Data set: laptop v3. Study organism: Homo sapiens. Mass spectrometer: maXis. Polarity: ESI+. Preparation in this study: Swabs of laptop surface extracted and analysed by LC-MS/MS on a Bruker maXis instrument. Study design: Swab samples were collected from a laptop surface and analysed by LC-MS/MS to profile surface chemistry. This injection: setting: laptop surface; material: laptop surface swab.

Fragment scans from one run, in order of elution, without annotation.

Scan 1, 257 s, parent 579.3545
	279.157 = 20
	363.209 = 15
	463.262 = 22
	465.285 = 23
	473.283 = 14
	521.306 = 15
	561.338 = 15
	563.339 = 16
	577.336 = 57
	579.350 = 100

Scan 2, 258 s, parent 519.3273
	97.065 = 62
	159.075 = 59
	189.090 = 61
	319.152 = 64
	333.168 = 59
	461.264 = 75
	501.291 = 73
	502.315 = 61
	517.272 = 88
	517.301 = 100

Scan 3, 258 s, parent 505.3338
	121.099 = 8
	184.076 = 8
	261.115 = 7
	267.158 = 13
	275.130 = 8
	393.223 = 8
	487.305 = 10
	503.262 = 16
	503.301 = 12
	505.334 = 100

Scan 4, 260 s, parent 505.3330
	145.097 = 16
	149.094 = 14
	165.091 = 14
	211.142 = 13
	251.120 = 15
	261.106 = 17
	321.156 = 13
	485.219 = 12
	503.285 = 23
	505.333 = 100

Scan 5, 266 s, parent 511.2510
	121.063 = 24
	133.099 = 26
	191.112 = 18
	267.120 = 66
	283.168 = 20
	295.145 = 19
	323.146 = 21
	441.220 = 19
	509.267 = 25
	511.253 = 100

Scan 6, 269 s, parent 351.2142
	151.077 = 12
	161.022 = 12
	163.062 = 13
	192.105 = 20
	221.130 = 12
	244.138 = 13
	349.169 = 16
	349.205 = 40
	349.252 = 13
	351.213 = 100

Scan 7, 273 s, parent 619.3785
	107.089 = 22
	119.086 = 22
	177.052 = 20
	267.117 = 21
	271.095 = 22
	305.176 = 21
	349.203 = 28
	617.317 = 20
	617.359 = 42
	619.386 = 100

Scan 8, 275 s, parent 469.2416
	111.081 = 23
	113.060 = 27
	123.080 = 23
	149.095 = 25
	215.142 = 29
	229.086 = 23
	363.204 = 24
	467.253 = 40
	467.295 = 23
	469.241 = 100

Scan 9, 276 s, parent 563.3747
	233.096 = 26
	245.071 = 22
	335.181 = 30
	349.173 = 23
	362.199 = 34
	363.202 = 24
	377.227 = 22
	447.271 = 29
	547.361 = 32
	561.334 = 100

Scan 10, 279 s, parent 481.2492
	105.067 = 10
	123.080 = 8
	125.093 = 13
	129.070 = 9
	153.095 = 9
	185.100 = 9
	251.126 = 8
	363.231 = 7
	479.301 = 9
	481.251 = 100

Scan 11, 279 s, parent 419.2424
	115.063 = 6
	121.068 = 6
	121.100 = 6
	163.004 = 7
	233.115 = 9
	268.172 = 6
	333.264 = 7
	400.240 = 6
	417.232 = 11
	419.241 = 100

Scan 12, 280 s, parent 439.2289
	105.068 = 38
	119.088 = 26
	143.085 = 17
	151.074 = 18
	167.071 = 19
	261.163 = 19
	267.090 = 19
	437.245 = 35
	437.261 = 18
	439.230 = 100

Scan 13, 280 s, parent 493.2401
	131.084 = 23
	149.129 = 24
	207.093 = 21
	209.127 = 27
	249.108 = 67
	305.133 = 37
	491.256 = 31
	491.298 = 33
	491.342 = 23
	493.238 = 100

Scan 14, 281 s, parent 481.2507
	151.062 = 28
	158.088 = 16
	161.095 = 26
	242.160 = 15
	323.171 = 22
	393.208 = 16
	463.250 = 17
	479.224 = 20
	479.267 = 36
	481.250 = 100

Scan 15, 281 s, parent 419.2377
	95.048 = 7
	107.086 = 7
	131.081 = 9
	155.090 = 7
	158.090 = 7
	162.038 = 7
	241.149 = 7
	403.221 = 7
	417.256 = 13
	419.240 = 100

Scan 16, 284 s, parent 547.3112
	125.095 = 30
	135.082 = 40
	172.128 = 31
	181.099 = 29
	227.125 = 34
	251.126 = 30
	277.202 = 29
	279.158 = 35
	345.186 = 29
	545.345 = 100

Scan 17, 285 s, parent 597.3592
	277.174 = 14
	293.168 = 15
	353.223 = 24
	380.215 = 18
	407.197 = 15
	409.247 = 16
	479.270 = 14
	579.349 = 14
	595.356 = 38
	597.362 = 100

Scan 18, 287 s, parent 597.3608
	97.110 = 16
	143.083 = 18
	335.222 = 19
	379.205 = 21
	385.192 = 18
	579.357 = 17
	595.311 = 20
	595.350 = 33
	595.431 = 19
	597.357 = 100

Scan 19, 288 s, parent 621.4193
	123.077 = 8
	173.086 = 8
	183.104 = 9
	267.122 = 8
	323.181 = 9
	337.195 = 10
	349.202 = 8
	393.230 = 8
	619.380 = 30
	621.414 = 100

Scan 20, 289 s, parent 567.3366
	123.122 = 11
	145.107 = 13
	251.128 = 9
	294.171 = 11
	307.152 = 11
	351.234 = 12
	523.354 = 21
	564.358 = 39
	565.368 = 46
	567.334 = 100

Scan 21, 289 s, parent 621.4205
	171.104 = 10
	192.113 = 10
	281.123 = 9
	321.213 = 10
	333.161 = 10
	437.217 = 11
	601.357 = 11
	619.274 = 16
	619.380 = 41
	621.414 = 100

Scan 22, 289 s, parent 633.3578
	249.152 = 18
	309.174 = 20
	323.186 = 18
	335.184 = 24
	335.218 = 34
	365.131 = 23
	433.243 = 20
	631.349 = 52
	631.401 = 28
	633.359 = 100

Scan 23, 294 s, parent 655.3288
	125.094 = 24
	131.085 = 27
	211.096 = 23
	423.230 = 20
	451.249 = 34
	467.234 = 46
	493.231 = 20
	652.370 = 36
	653.370 = 52
	655.331 = 100

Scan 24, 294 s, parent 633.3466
	125.094 = 36
	163.114 = 33
	171.100 = 60
	227.127 = 42
	228.132 = 31
	305.127 = 31
	306.159 = 30
	417.213 = 40
	419.248 = 32
	631.346 = 100

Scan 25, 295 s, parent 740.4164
	149.096 = 23
	321.129 = 22
	423.205 = 26
	425.209 = 24
	539.305 = 46
	540.323 = 26
	695.354 = 21
	721.375 = 23
	736.429 = 22
	740.421 = 100

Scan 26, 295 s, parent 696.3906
	131.086 = 19
	149.130 = 15
	323.186 = 18
	351.212 = 16
	495.276 = 23
	538.291 = 15
	693.379 = 15
	693.418 = 16
	693.468 = 16
	696.393 = 100

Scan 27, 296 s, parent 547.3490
	97.100 = 17
	183.130 = 17
	217.144 = 17
	249.149 = 17
	349.199 = 20
	387.244 = 15
	388.235 = 22
	545.304 = 24
	545.346 = 35
	547.355 = 100

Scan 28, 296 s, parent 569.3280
	125.098 = 25
	171.101 = 34
	173.097 = 21
	227.125 = 32
	381.229 = 25
	409.220 = 29
	566.287 = 20
	567.304 = 40
	567.348 = 30
	569.331 = 100

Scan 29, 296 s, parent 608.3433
	125.098 = 33
	203.138 = 27
	211.095 = 57
	423.203 = 100
	424.194 = 41
	437.215 = 60
	605.398 = 54
	606.325 = 62
	606.400 = 35
	608.340 = 32

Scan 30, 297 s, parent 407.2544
	93.041 = 22
	121.040 = 100
	121.070 = 26
	122.044 = 23
	151.113 = 19
	237.114 = 16
	251.195 = 17
	389.240 = 90
	405.213 = 23
	407.255 = 47
